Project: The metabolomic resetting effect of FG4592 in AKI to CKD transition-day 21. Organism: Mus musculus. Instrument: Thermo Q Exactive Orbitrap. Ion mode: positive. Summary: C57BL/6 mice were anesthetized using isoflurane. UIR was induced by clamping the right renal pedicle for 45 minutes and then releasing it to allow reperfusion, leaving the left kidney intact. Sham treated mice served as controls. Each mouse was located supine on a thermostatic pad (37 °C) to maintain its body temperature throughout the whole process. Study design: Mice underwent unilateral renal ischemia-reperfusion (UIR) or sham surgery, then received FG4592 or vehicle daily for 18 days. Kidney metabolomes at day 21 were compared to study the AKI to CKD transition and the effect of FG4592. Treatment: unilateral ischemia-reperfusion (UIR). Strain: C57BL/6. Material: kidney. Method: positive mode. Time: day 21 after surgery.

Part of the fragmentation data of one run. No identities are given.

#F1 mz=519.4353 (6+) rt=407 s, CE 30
LARGE [20-100%] | 226.1181 / 240.1337 / 299.0611 / 585.2512
SMALL [0-20%] | 215.1396 / 244.1297 / 261.1543 / 300.0608 / 344.9773 / 359.0276 / 371.0506 / 415.0371 / 544.2047 / 726.2656 / 779.3317 / 782.4322 / 881.4602 / 1264.2368 / 1349.5831 / 1817.3048 / 1911.8751 / 2101.7778

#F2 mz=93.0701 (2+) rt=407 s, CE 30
LARGE [20-100%] | 53.0393 / 71.0296 / 80.0348 / 91.0545 / 93.0702 / 95.0494 / 105.0448
SMALL [0-20%] | 51.0236 / 59.5218 / 68.5270 / 77.0390 / 78.0373 / 81.0338 / 82.5374

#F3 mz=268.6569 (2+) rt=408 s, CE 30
LARGE [20-100%] | 86.0968 / 129.1021 / 136.0616
SMALL [0-20%] | 69.0706 / 84.0812 / 92.6737 / 137.0659 / 140.1430 / 240.1339

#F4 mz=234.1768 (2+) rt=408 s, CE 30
LARGE [20-100%] | 102.0915 / 193.1383 / 193.6396 / 202.1070
SMALL [0-20%] | 62.0606 / 88.0219 / 92.6761 / 104.1070 / 105.0704 / 118.0862 / 123.1168 / 188.1066 / 193.0491 / 193.9293 / 211.9405 / 216.1375 / 324.2166 / 391.2885 / 415.5390 / 459.4229

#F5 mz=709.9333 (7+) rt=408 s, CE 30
LARGE [20-100%] | 344.1264 / 355.1603 / 424.2186 / 442.2304 / 514.2611 / 543.2752 / 544.2058 / 585.2479 / 656.3623 / 716.2853 / 774.1503 / 785.4026 / 787.3145 / 822.3979 / 830.9055 / 831.4005 / 901.4711 / 901.7997 / 913.4630 / 916.3685 / 917.3683 / 1042.5065

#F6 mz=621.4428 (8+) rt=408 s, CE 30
LARGE [20-100%] | 344.1269 / 355.1597 / 415.1606 / 424.2171 / 442.2301 / 514.2632 / 543.2756 / 544.2084 / 585.2492 / 586.2506 / 625.2911 / 638.3519 / 656.3618 / 716.2832 / 785.4007 / 787.3085 / 813.3743 / 895.4824 / 901.4648 / 913.4630 / 916.3707 / 1042.5057

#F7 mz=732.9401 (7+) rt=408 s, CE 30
LARGE [20-100%] | 355.1605 / 373.1703 / 424.2189 / 442.2285 / 514.2594 / 543.2757 / 544.2061 / 585.2490 / 619.3044 / 625.2902 / 656.3611 / 716.2798 / 769.8769 / 785.4039 / 787.3173 / 801.1492 / 822.3942 / 830.9075 / 831.4008 / 913.4604 / 916.3651 / 1042.5093

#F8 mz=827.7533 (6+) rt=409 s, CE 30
LARGE [20-100%] | 344.1270 / 355.1602 / 544.2056 / 585.2454 / 619.3027 / 656.3618 / 769.4009 / 769.6396 / 769.8845 / 773.8951 / 778.3820 / 785.4022 / 787.3185 / 822.3998 / 830.9042 / 831.4021 / 831.9058 / 901.4664 / 907.4681 / 907.8010 / 916.3666 / 1005.4450

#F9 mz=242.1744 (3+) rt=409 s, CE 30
LARGE [20-100%] | 58.0658 / 81.0703 / 102.0916 / 123.1168 / 140.1433 / 154.0414 / 155.0451 / 156.0386 / 171.1252 / 193.1384 / 200.0474 / 202.0440 / 202.1073 / 258.1696 / 302.1956
SMALL [0-20%] | 62.0606 / 84.0813 / 86.0969 / 142.5962 / 197.1284 / 201.0506 / 345.2379

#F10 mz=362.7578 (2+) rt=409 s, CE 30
LARGE [20-100%] | 58.0658 / 102.0916 / 123.1168 / 202.1073 / 319.1591 / 541.3477
SMALL [0-20%] | 62.0606 / 70.0656 / 72.0814 / 81.0703 / 84.0813 / 86.0968 / 128.1071 / 140.1432 / 184.0911 / 193.1385 / 212.1644 / 260.0856 / 284.1843 / 341.2444 / 362.7583 / 542.3529

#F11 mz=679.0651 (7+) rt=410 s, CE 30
LARGE [20-100%] | 344.1269 / 355.1592 / 403.2293 / 442.2290 / 543.2757 / 544.2059 / 585.2481 / 586.2492 / 643.3046 / 649.8299 / 650.3346 / 656.3629 / 685.3473 / 714.3494 / 716.2860 / 722.8657 / 723.3683 / 723.8688 / 785.4042 / 787.3192 / 916.3648 / 1042.5055

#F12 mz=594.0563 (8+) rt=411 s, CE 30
LARGE [20-100%] | 344.1271 / 355.1609 / 386.2015 / 442.2270 / 532.2719 / 543.2744 / 544.2061 / 585.2506 / 586.2532 / 649.3455 / 656.3605 / 714.3525 / 722.8691 / 787.3211
SMALL [0-20%] | 403.2286 / 628.3685 / 640.8309 / 723.3674 / 785.3997 / 895.4755 / 958.5364 / 1043.5009

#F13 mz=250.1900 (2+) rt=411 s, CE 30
LARGE [20-100%] | 62.0607 / 102.0915 / 116.1070 / 123.1167 / 158.0815 / 231.0969 / 232.1012 / 250.1903 / 302.1958 / 316.2116
SMALL [0-20%] | 72.0450 / 76.0762 / 81.0702 / 84.0810 / 137.0453 / 186.0765 / 188.1069 / 190.0712 / 191.0713 / 232.0807 / 317.2149 / 438.3222

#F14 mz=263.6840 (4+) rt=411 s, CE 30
LARGE [20-100%] | 81.0703 / 86.0968 / 102.0915 / 123.1169 / 143.0940 / 144.1019 / 150.0579 / 193.1383 / 202.1071 / 302.1957 / 344.2070
SMALL [0-20%] | 85.0653 / 87.1003 / 145.0495 / 184.1333 / 188.0704 / 193.6395 / 202.0863 / 245.1488 / 246.0756 / 284.1847 / 345.2398

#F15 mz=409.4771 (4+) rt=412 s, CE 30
LARGE [20-100%] | 120.0808 / 129.1018 / 391.1330
SMALL [0-20%] | 116.0703 / 130.0501 / 136.0755 / 143.8212 / 147.0757 / 147.7947 / 182.1206 / 189.3187 / 199.1065 / 202.0525 / 226.1172 / 249.1227 / 277.1177 / 325.2270 / 392.1403 / 429.4031 / 453.2481 / 1028.3787 / 1134.0000

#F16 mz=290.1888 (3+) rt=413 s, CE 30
LARGE [20-100%] | 123.1168 / 143.0940 / 158.1175 / 202.1072 / 243.1160 / 243.1462
SMALL [0-20%] | 70.0658 / 81.0706 / 85.0651 / 86.0968 / 94.0179 / 112.1121 / 132.1019 / 145.0496 / 159.1206 / 190.1244 / 190.4583 / 193.1381 / 227.0500 / 244.1187 / 272.3147 / 350.2198

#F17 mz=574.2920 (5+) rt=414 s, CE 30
LARGE [20-100%] | 213.0867 / 215.1387 / 226.1183 / 240.1339 / 244.1288 / 585.2509 / 586.2538 / 716.2895
SMALL [0-20%] | 201.0868 / 209.0919 / 241.0815 / 258.1082 / 259.0915 / 344.1266 / 415.1640 / 544.2078 / 567.2397 / 587.2513 / 787.3259 / 846.9662 / 847.4792 / 976.5355

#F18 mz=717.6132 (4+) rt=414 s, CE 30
LARGE [20-100%] | 209.0915 / 213.0867 / 226.1184 / 240.1339 / 244.1290 / 258.1083 / 259.0918 / 344.1274 / 415.1636 / 544.2069 / 585.2521 / 787.3273 / 863.4470 / 916.3592
SMALL [0-20%] | 201.0864 / 230.1133 / 241.0815 / 355.1618 / 735.3586 / 783.4182 / 976.5412 / 977.5315

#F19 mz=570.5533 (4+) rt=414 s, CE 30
LARGE [20-100%] | 201.0867 / 213.0871 / 215.1392 / 226.1183 / 240.1337 / 244.1292 / 275.2079 / 344.1264 / 585.2513 / 586.2529 / 603.4184 / 716.2896 / 787.3315 / 847.5121 / 993.5978 / 994.6127
SMALL [0-20%] | 242.1860 / 388.2899 / 415.1651 / 544.2075 / 846.5430 / 848.5079

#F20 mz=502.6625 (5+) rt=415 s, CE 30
LARGE [20-100%] | 173.0921 / 201.0866 / 209.0913 / 213.0864 / 215.1388 / 226.1186 / 240.1333 / 244.1287 / 249.1065 / 344.1266 / 377.2037 / 481.3058 / 505.2979 / 585.2520 / 586.2512 / 612.3541 / 612.8505 / 618.3800 / 676.9022 / 740.9199 / 741.4213 / 1021.0413

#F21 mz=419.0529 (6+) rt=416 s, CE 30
LARGE [20-100%] | 197.1294 / 213.0879 / 213.1237 / 215.1400 / 216.9280 / 226.1189 / 240.1349 / 244.1271 / 244.3197 / 266.9587 / 292.0407 / 352.5062 / 356.0969 / 375.3683 / 391.1960 / 456.2115 / 505.3031 / 612.3658 / 895.3663 / 1940.8712 / 2012.7069

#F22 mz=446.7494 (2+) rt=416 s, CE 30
LARGE [20-100%] | 70.0657 / 195.1124 / 213.1233 / 243.6385 / 389.2180
SMALL [0-20%] | 72.0813 / 74.0605 / 86.0967 / 91.0577 / 98.0600 / 116.0705 / 126.0548 / 129.1020 / 167.1181 / 181.1149 / 229.6420 / 244.1405 / 292.1647 / 360.0287 / 361.2280 / 390.2214 / 486.2692

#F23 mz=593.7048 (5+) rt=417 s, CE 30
LARGE [20-100%] | 207.1123 / 213.0867 / 226.1181 / 240.1334 / 244.1288 / 261.1554 / 530.1879 / 569.2557 / 570.2583 / 656.0247 / 656.3594 / 757.3138 / 773.3123 / 853.9612 / 886.3599 / 887.3606
SMALL [0-20%] | 215.1388 / 632.6817 / 644.2648 / 658.2880 / 845.4420 / 849.3867

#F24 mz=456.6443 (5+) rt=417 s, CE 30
LARGE [20-100%] | 184.1078 / 185.0922 / 209.0917 / 213.0876 / 215.1387 / 226.1193 / 240.1342 / 275.2077 / 332.1291 / 344.1265 / 388.2920 / 447.1555 / 544.2094 / 585.2473 / 603.4222 / 631.7070 / 674.3786 / 720.3896 / 778.3295 / 848.4909 / 1121.6860 / 1695.5402

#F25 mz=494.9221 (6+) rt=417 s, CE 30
LARGE [20-100%] | 207.1124 / 213.0867 / 226.1180 / 240.1338 / 244.1288 / 261.1553 / 344.1280 / 456.2093 / 530.1910 / 569.2542 / 570.2614 / 773.3159
SMALL [0-20%] | 209.0915 / 230.1138 / 242.1863 / 350.1326 / 549.2646 / 656.3578 / 709.9036 / 773.4423 / 818.4387 / 853.9596

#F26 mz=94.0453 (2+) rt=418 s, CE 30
LARGE [20-100%] | 71.0296 / 80.0348 / 82.5375 / 91.0545
SMALL [0-20%] | 53.0393 / 59.5218 / 62.0244 / 67.0548 / 68.5269 / 71.5300 / 72.0284 / 78.0373 / 80.5355 / 81.0337 / 83.0378 / 89.0400 / 91.5426 / 92.0577 / 96.0528 / 105.0450 / 118.0352

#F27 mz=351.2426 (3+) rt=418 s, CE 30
LARGE [20-100%] | 102.0915 / 123.1168 / 193.1382 / 202.1071
SMALL [0-20%] | 74.0969 / 81.0703 / 84.0811 / 86.0968 / 103.0949 / 120.0806 / 128.1067 / 193.6397 / 234.1776 / 284.1848 / 302.1952 / 324.2157 / 334.7273 / 335.2284 / 345.2372 / 434.7783 / 485.2856 / 585.3688

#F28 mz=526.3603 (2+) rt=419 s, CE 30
LARGE [20-100%] | 102.0915
SMALL [0-20%] | 84.0811 / 86.0968 / 103.0949 / 123.1167 / 128.1068 / 129.1022 / 166.1585 / 184.1693 / 202.1071 / 284.1846 / 334.7268 / 375.7650 / 376.2689 / 385.2695 / 467.3474 / 485.2851 / 526.3606 / 567.3636 / 585.3749 / 868.5515 / 869.5569

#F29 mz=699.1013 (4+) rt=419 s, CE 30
LARGE [20-100%] | 217.0815 / 227.0657 / 245.0763 / 258.1078 / 259.0915 / 288.1184 / 316.1135 / 387.1496
SMALL [0-20%] | 199.0712 / 215.1022 / 229.1179 / 241.0809 / 286.1028 / 317.1163 / 838.9630 / 895.5048 / 1016.5479 / 1046.5531 / 1047.0504 / 1154.5867 / 1155.0972 / 1155.5868

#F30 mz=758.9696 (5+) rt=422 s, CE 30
LARGE [20-100%] | 288.1186 / 316.1133 / 387.1498
SMALL [0-20%] | 286.1028 / 298.1029 / 301.1500 / 317.1161 / 369.1383 / 388.1530 / 502.1763 / 683.3111 / 700.3344 / 797.3528 / 798.3337 / 814.3757 / 815.3586 / 926.3913 / 944.3925 / 1002.4971 / 1015.4437 / 1017.0387 / 1058.5228

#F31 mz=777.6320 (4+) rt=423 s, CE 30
LARGE [20-100%] | 227.0656 / 244.0922 / 245.0756 / 288.1184 / 316.1132 / 387.1495
SMALL [0-20%] | 215.1022 / 217.0813 / 228.0689 / 258.1079 / 286.1029 / 298.1028 / 317.1161 / 369.1384 / 388.1526 / 502.1770 / 520.1867 / 1181.1050 / 1181.6042 / 1245.6304 / 1246.1228 / 1246.6139

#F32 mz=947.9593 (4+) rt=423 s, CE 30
LARGE [20-100%] | 288.1186 / 316.1133 / 387.1500
SMALL [0-20%] | 286.1029 / 301.1500 / 317.1164 / 388.1527 / 700.3347 / 814.3781 / 943.4196 / 1014.4568 / 1015.4502 / 1102.5499 / 1143.4990 / 1144.4913 / 1255.5125 / 1272.5393 / 1273.5309 / 1336.6797 / 1371.6102 / 1372.6049 / 1600.7119

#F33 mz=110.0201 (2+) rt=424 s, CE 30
LARGE [20-100%] | 87.0043 / 96.0095 / 131.9741
SMALL [0-20%] | 55.0549 / 68.0500 / 69.0704 / 77.9990 / 82.0655 / 86.0067 / 87.5060 / 88.0044 / 94.0121 / 97.0098 / 98.5122 / 110.0201 / 113.9637 / 154.9899

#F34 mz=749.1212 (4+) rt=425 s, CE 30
LARGE [20-100%] | 219.0972 / 227.0657 / 245.0763 / 288.1188 / 316.1135 / 387.1490
SMALL [0-20%] | 215.1024 / 217.0814 / 228.0691 / 240.1342 / 258.1078 / 286.1028 / 298.1028 / 317.1158 / 369.1397 / 1078.4919 / 1146.0902 / 1146.5863 / 1147.0973 / 1147.5914 / 1255.1261 / 1255.6367

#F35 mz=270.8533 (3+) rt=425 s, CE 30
LARGE [20-100%] | 81.0704 / 87.0444 / 102.0915 / 107.0491 / 122.0272 / 123.1168 / 144.1018 / 149.0597 / 193.1383 / 202.1071 / 214.1433 / 302.1951 / 344.2061
SMALL [0-20%] | 62.0607 / 124.1204 / 145.0496 / 193.6398 / 203.1037 / 214.6447 / 215.1069 / 345.2386 / 387.2485

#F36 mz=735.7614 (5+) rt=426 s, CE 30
LARGE [20-100%] | 258.1085 / 288.1186 / 316.1133 / 387.1498 / 586.2932 / 700.3332 / 701.3284 / 829.3788 / 830.3675 / 900.4146 / 901.4062 / 1159.4961
SMALL [0-20%] | 286.1036 / 286.1397 / 317.1159 / 963.4853 / 1029.4592 / 1030.4568 / 1064.5375 / 1158.5005 / 1257.5575 / 1258.5659

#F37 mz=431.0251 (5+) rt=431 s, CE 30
LARGE [20-100%] | 173.0918 / 185.0920 / 201.0864 / 209.0916 / 213.0867 / 215.1385 / 226.1182 / 240.1340 / 244.1290 / 260.1969 / 344.1262 / 456.2075 / 475.3242 / 497.3065 / 544.2079 / 561.8298 / 587.2462 / 603.4163 / 718.4403 / 719.4153 / 865.5108 / 866.5130

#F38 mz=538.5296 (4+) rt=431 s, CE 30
LARGE [20-100%] | 213.0865 / 215.1386 / 226.1182 / 240.1339 / 244.1288 / 260.1963 / 475.3236 / 585.2502 / 586.2538 / 603.4183 / 718.4388 / 865.5112
SMALL [0-20%] | 173.0922 / 197.1284 / 201.0868 / 344.1268 / 497.3073 / 587.2510 / 618.3722 / 716.2913 / 719.4146 / 866.5143

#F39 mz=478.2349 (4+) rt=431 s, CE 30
LARGE [20-100%] | 173.0912 / 201.0864 / 209.0919 / 213.0863 / 215.1391 / 226.1181 / 234.1444 / 240.1333 / 244.1290 / 344.1265 / 362.2385 / 391.1967 / 585.2503 / 586.2546 / 624.3358 / 752.4362 / 881.4691 / 882.4724
SMALL [0-20%] | 147.1126 / 197.1282 / 216.1346 / 243.1339

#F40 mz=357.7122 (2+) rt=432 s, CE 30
LARGE [20-100%] | 70.0657
SMALL [0-20%] | 86.0966 / 98.0605 / 116.0705 / 126.0549 / 134.0454 / 169.1697 / 183.1503 / 189.1311 / 195.1125 / 211.1416 / 213.1231 / 214.1254 / 267.8082 / 308.1970 / 310.1760 / 377.2542 / 405.2473 / 474.3091 / 659.0340 / 661.2652

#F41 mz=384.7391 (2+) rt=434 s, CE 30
LARGE [20-100%] | 72.0813 / 86.0968 / 90.0553
SMALL [0-20%] | 55.0550 / 70.0656 / 102.0914 / 129.1022 / 157.0971 / 202.1072 / 248.1723 / 254.1615 / 276.6840 / 277.1862 / 326.2177 / 410.2495 / 495.3401 / 566.3401 / 580.3596 / 612.3834 / 651.4321 / 669.4030 / 670.4061

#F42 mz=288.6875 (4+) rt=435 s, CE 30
LARGE [20-100%] | 81.0703 / 102.0915 / 123.1168 / 130.0862 / 143.0939 / 145.0496 / 193.1382 / 202.1070 / 302.1959
SMALL [0-20%] | 84.0813 / 86.0968 / 92.6745 / 140.0704 / 183.0286 / 193.6398 / 243.1463 / 243.6494 / 245.1497 / 284.1833 / 324.2166 / 345.2369 / 402.2082

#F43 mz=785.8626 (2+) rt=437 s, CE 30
LARGE [20-100%] | 134.0445 / 136.0615 / 141.1018 / 169.0969 / 181.0969 / 183.1129 / 231.0982 / 233.1129 / 241.0826 / 243.1340 / 259.0919 / 348.0686 / 439.1014 / 467.2248 / 475.2212 / 538.2618 / 712.3293 / 769.3437 / 949.4363 / 950.4396 / 967.4466 / 1080.5524

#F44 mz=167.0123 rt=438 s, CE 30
LARGE [20-100%] | 84.9601 / 120.0808 / 149.0231
SMALL [0-20%] | 102.9705 / 120.9809 / 121.0842 / 124.0504 / 125.9646 / 131.0491 / 138.0548 / 142.9668 / 143.9965 / 144.9657 / 149.0710

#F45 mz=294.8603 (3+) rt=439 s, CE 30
LARGE [20-100%] | 81.0703 / 123.1168 / 143.0939 / 190.1244 / 202.1073 / 216.1226 / 250.1541 / 302.1961
SMALL [0-20%] | 85.0652 / 120.0808 / 143.5957 / 145.0492 / 156.1018 / 159.0650 / 162.0757 / 166.0860 / 184.1333 / 227.1394 / 230.1172 / 245.1491 / 248.1273 / 250.6559

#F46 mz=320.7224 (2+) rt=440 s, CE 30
LARGE [20-100%] | 70.0657 / 72.0813 / 86.0967 / 143.1178 / 147.1126 / 244.1653
SMALL [0-20%] | 84.0812 / 92.6757 / 101.1076 / 129.1022 / 130.0500 / 130.0860 / 144.1212 / 171.1126 / 183.1484 / 185.1646 / 199.1806 / 226.1541 / 245.1681 / 357.2494 / 470.3311

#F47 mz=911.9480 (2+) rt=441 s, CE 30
LARGE [20-100%] | 227.0660 / 316.1135 / 387.1500
SMALL [0-20%] | 129.1020 / 147.1127 / 217.0812 / 245.0769 / 258.1074 / 260.1969 / 288.1190 / 317.1161 / 388.1540 / 486.2156 / 503.3170 / 604.3669 / 705.4124 / 818.4967 / 1121.6091 / 1122.6011 / 1337.6721 / 1338.6865 / 1436.7443

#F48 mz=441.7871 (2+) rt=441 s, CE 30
LARGE [20-100%] | 70.0658 / 86.0968 / 123.1168 / 184.1335 / 184.1693 / 202.1066 / 216.1226 / 234.1767 / 284.1837 / 284.6829 / 285.1842 / 334.7268 / 391.7430 / 485.2845 / 585.3743
SMALL [0-20%] | 81.0702 / 84.0812 / 85.0652 / 159.0651 / 264.6668 / 291.1937 / 335.2278

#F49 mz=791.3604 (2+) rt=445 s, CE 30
LARGE [20-100%] | 110.0710 / 129.1020 / 136.0755 / 148.0599 / 193.0963 / 209.1394 / 221.0916 / 237.1339 / 238.1178 / 245.0770 / 256.1286 / 263.0870 / 331.1510 / 333.1655 / 349.1611 / 351.1761 / 391.1961 / 448.2304 / 561.3129 / 772.4034 / 773.4149 / 810.3140

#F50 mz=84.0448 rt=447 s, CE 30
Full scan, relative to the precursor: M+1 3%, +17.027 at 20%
LARGE [20-100%] | 84.0448
SMALL [0-20%] | 53.0029 / 55.0550 / 56.0502 / 57.0341

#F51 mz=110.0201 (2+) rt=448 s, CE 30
LARGE [20-100%] | 87.0044 / 96.0096 / 131.9742
SMALL [0-20%] | 55.0549 / 68.0501 / 69.0705 / 77.9991 / 82.0656 / 86.0068 / 86.5059 / 87.5061 / 94.0121 / 97.0098 / 98.5123 / 113.9637 / 154.9896

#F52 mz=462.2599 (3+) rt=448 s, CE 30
LARGE [20-100%] | 129.1021 / 226.1545 / 325.2217 / 472.2775
SMALL [0-20%] | 102.0561 / 107.3376 / 110.0716 / 120.0810 / 141.2898 / 148.0600 / 160.5078 / 173.1288 / 183.1487 / 187.1083 / 256.1660 / 290.3964 / 326.2205 / 375.2245 / 473.2811 / 614.3179 / 938.4777 / 1164.7639

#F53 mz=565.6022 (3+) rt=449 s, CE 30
LARGE [20-100%] | 129.1022 / 213.0868 / 226.1183 / 240.1338 / 262.1394 / 409.2071 / 585.2504
SMALL [0-20%] | 130.0863 / 147.1126 / 201.0868 / 215.1382 / 244.1288 / 344.1268 / 391.1956 / 415.1631 / 537.3032 / 544.2056 / 586.2530 / 648.3340 / 666.3440 / 716.2912 / 779.4300

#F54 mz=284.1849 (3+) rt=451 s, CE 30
LARGE [20-100%] | 81.0704 / 123.1169 / 143.0939 / 184.1329 / 190.1243 / 202.1071 / 243.1461
SMALL [0-20%] | 84.0812 / 95.0858 / 114.5650 / 143.5957 / 145.0494 / 156.1016 / 162.0756 / 190.4583 / 203.1108 / 227.1394 / 228.1232 / 243.6482 / 245.1488 / 284.1863 / 402.2140

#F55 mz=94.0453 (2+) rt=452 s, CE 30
LARGE [20-100%] | 53.0393 / 71.0296 / 71.5301 / 80.0348 / 82.5375 / 91.0546
SMALL [0-20%] | 59.5218 / 67.0548 / 68.5270 / 72.0283 / 77.0392 / 77.5321 / 78.0373 / 80.5351 / 81.0335 / 87.0428 / 91.5428 / 92.0579 / 96.0528 / 100.0245 / 105.0449 / 118.0351

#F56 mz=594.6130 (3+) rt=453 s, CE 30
LARGE [20-100%] | 129.1022 / 226.1179
SMALL [0-20%] | 147.1126 / 209.0926 / 213.0868 / 240.1336 / 244.1290 / 391.1961 / 415.1627 / 544.2125 / 585.2509 / 596.7662 / 716.2935 / 754.9216 / 816.3250 / 901.4225 / 929.4215 / 977.4352 / 1248.1859 / 1517.8699 / 1525.5490 / 1672.8765

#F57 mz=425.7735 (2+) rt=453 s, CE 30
LARGE [20-100%] | 70.0658 / 123.1170 / 184.1332 / 202.1075 / 284.6832 / 285.1838 / 341.1485 / 342.1506 / 384.7361 / 389.1690 / 425.7738
SMALL [0-20%] | 81.0705 / 84.0809 / 86.0968 / 116.0706 / 129.1022 / 213.1238 / 263.1397 / 264.1227 / 311.0670 / 385.2354 / 485.2877

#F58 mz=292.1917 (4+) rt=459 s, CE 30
LARGE [20-100%] | 81.0703 / 84.0812 / 102.0916 / 123.1169 / 143.0939 / 145.0498 / 193.1389 / 202.1072 / 216.1225 / 275.2010 / 302.1967
SMALL [0-20%] | 85.0652 / 132.0838 / 143.5958 / 162.0757 / 184.1322 / 227.1388 / 243.1463 / 250.1535 / 264.6694 / 284.1848 / 345.2415

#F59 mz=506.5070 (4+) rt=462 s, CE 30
LARGE [20-100%] | 215.1389 / 226.1180 / 408.1244 / 409.1292 / 585.2507
SMALL [0-20%] | 197.1282 / 201.0862 / 209.0935 / 213.0860 / 216.1354 / 240.1343 / 244.1295 / 276.4931 / 392.0935 / 448.4112 / 478.2308 / 489.2817 / 586.2471 / 709.2582 / 826.4594 / 1574.0933 / 1716.7002

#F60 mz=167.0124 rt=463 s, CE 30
LARGE [20-100%] | 84.9601 / 120.0808 / 149.0231
SMALL [0-20%] | 102.9705 / 107.0494 / 107.0855 / 120.9807 / 121.0841 / 124.0501 / 131.0491 / 142.9668 / 143.9959 / 144.9657 / 149.0594 / 149.0959

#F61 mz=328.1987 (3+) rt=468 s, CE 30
LARGE [20-100%] | 81.0702 / 123.1167 / 143.0937 / 202.1070 / 216.1225 / 243.1462
SMALL [0-20%] | 84.0812 / 85.0291 / 102.0915 / 114.5658 / 123.0786 / 124.1203 / 143.5960 / 145.0493 / 159.0657 / 184.1332 / 190.1244 / 203.1106 / 227.1386 / 245.1497 / 402.2103 / 416.2269

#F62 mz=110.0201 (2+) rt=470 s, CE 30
LARGE [20-100%] | 87.0044 / 96.0096 / 113.9637 / 131.9741
SMALL [0-20%] | 55.0550 / 68.0500 / 69.0704 / 72.9375 / 77.9988 / 82.0655 / 86.0067 / 86.5058 / 87.5060 / 88.0045 / 94.0122 / 96.5108 / 97.0097 / 98.5122

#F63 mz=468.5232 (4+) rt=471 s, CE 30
LARGE [20-100%] | 129.1021 / 328.1938 / 328.6940 / 484.2650 / 484.7655 / 498.2624 / 498.7636 / 533.7984 / 550.3315 / 649.4014
SMALL [0-20%] | 175.1188 / 271.1758 / 292.2021 / 433.7423 / 434.2418 / 451.2656 / 499.2678 / 551.3306 / 556.3109 / 611.8445 / 612.3400 / 650.4056
